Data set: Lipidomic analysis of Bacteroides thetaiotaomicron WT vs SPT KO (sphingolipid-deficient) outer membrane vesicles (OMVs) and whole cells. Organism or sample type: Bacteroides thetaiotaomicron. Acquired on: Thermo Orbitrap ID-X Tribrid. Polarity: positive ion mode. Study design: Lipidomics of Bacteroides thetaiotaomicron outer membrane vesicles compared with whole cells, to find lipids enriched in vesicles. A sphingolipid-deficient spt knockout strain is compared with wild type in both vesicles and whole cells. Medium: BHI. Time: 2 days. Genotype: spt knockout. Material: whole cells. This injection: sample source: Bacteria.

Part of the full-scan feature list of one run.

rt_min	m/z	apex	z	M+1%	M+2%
14.24	864.706	6.6e4	-	-	-
14.24	330.896	6.1e4	-	-	-
14.24	218.911	4.9e4	-	-	-
14.24	426.879	3.1e5	-	-	-
14.24	734.750	1.1e5	-	-	-
14.24	478.827	6.1e4	-	-	-
14.24	802.737	6.0e4	-	-	-
14.24	776.738	5.2e4	-	-	-
14.25	604.791	2.4e5	-	-	-
14.25	310.936	1.5e5	-	-	-
14.25	390.917	1.5e5	-	-	-
14.25	546.820	5.2e4	-	-	-
14.26	362.886	1.9e5	-	-	-
14.26	556.837	1.7e5	-	-	-
14.26	578.792	1.5e5	-	-	-
14.26	878.723	5.9e4	-	-	-
14.26	816.752	5.8e4	-	-	-
14.26	503.868	5.8e4	-	-	-
14.26	611.800	5.2e4	-	-	-
14.26	906.696	4.8e4	-	-	-
14.26	700.810	4.8e4	-	-	-
14.26	386.923	2.6e5	-	-	-
14.26	632.823	1.8e5	-	-	-
14.26	256.965	1.6e5	-	-	-
14.26	516.822	1.2e5	-	-	-
14.26	570.852	1.0e5	-	-	-
14.26	348.869	5.7e4	-	-	-
14.26	202.934	5.6e4	-	-	-
14.26	515.835	5.0e4	-	-	-
14.26	632.793	5.0e4	-	-	-
14.27	618.807	3.0e5	1	14	-
14.27	440.894	1.8e5	-	-	-
14.27	748.765	1.2e5	-	-	-
14.27	274.975	1.1e5	-	-	-
14.27	686.795	8.3e4	-	-	-
14.27	492.842	7.4e4	-	-	-
14.27	646.838	6.9e4	-	-	-
14.28	762.781	8.2e4	-	-	-
14.28	359.895	7.8e4	1	30	-
14.28	666.787	5.1e4	-	-	-
14.28	376.902	2.4e5	-	-	-
14.28	516.880	1.8e5	-	-	-
14.28	232.928	1.4e5	-	-	-
14.28	646.780	8.7e4	-	-	-
14.28	708.750	7.5e4	-	-	-
14.28	645.793	6.0e4	-	-	-
14.28	506.858	5.2e4	-	-	-
14.28	852.724	5.1e4	-	-	-
14.29	592.808	2.3e5	-	-	-
14.29	790.753	5.7e4	-	-	-
14.29	652.801	5.0e4	-	-	-
14.30	722.766	8.2e4	-	-	-
14.30	454.910	7.0e4	-	-	-
14.30	552.793	6.3e4	-	-	-
14.30	336.886	5.7e4	-	-	-
14.30	400.938	5.5e4	-	-	-
14.30	530.837	1.4e5	-	-	-
14.30	386.864	1.3e5	-	-	-
14.30	566.809	9.8e4	1	58	-
14.30	660.795	9.0e4	-	-	-
14.30	682.751	5.3e4	-	-	-
14.30	273.955	5.1e4	-	-	-
14.30	466.843	4.8e4	-	-	-
14.31	606.823	1.4e5	-	-	-
14.31	544.853	7.8e4	-	-	-
14.32	476.866	2.5e5	1	10	-
14.32	530.896	4.8e4	-	-	-
14.32	826.724	4.8e4	-	-	-
14.33	490.881	1.0e5	-	-	-
14.33	696.767	6.8e4	-	-	-
14.33	292.877	5.3e4	-	-	-
14.33	674.811	5.2e4	-	-	-
14.33	306.893	4.8e4	-	-	-
14.34	346.908	2.1e5	-	-	-
14.34	422.835	1.2e5	-	-	-
14.34	580.824	6.7e4	-	-	-
14.34	620.839	6.3e4	-	-	-
14.34	364.918	4.8e4	-	-	-
14.35	350.902	8.0e4	-	-	-
14.36	436.851	1.8e5	-	-	-
14.36	634.796	7.7e4	-	-	-
14.37	540.809	5.1e4	-	-	-
14.38	400.879	1.7e5	-	-	-
14.38	450.866	1.1e5	-	-	-
14.38	410.851	5.0e4	-	-	-
14.38	504.838	7.3e4	-	-	-
14.39	232.928	4.9e4	-	-	-
14.40	360.923	4.7e4	-	-	-
14.41	414.895	1.1e5	-	-	-
14.41	482.882	5.5e4	-	-	-
14.42	338.909	5.8e4	-	-	-
14.43	468.867	7.2e4	-	-	-
14.45	518.854	5.2e4	-	-	-
14.50	278.233	7.4e4	-	-	-
14.52	246.206	6.7e4	-	-	-
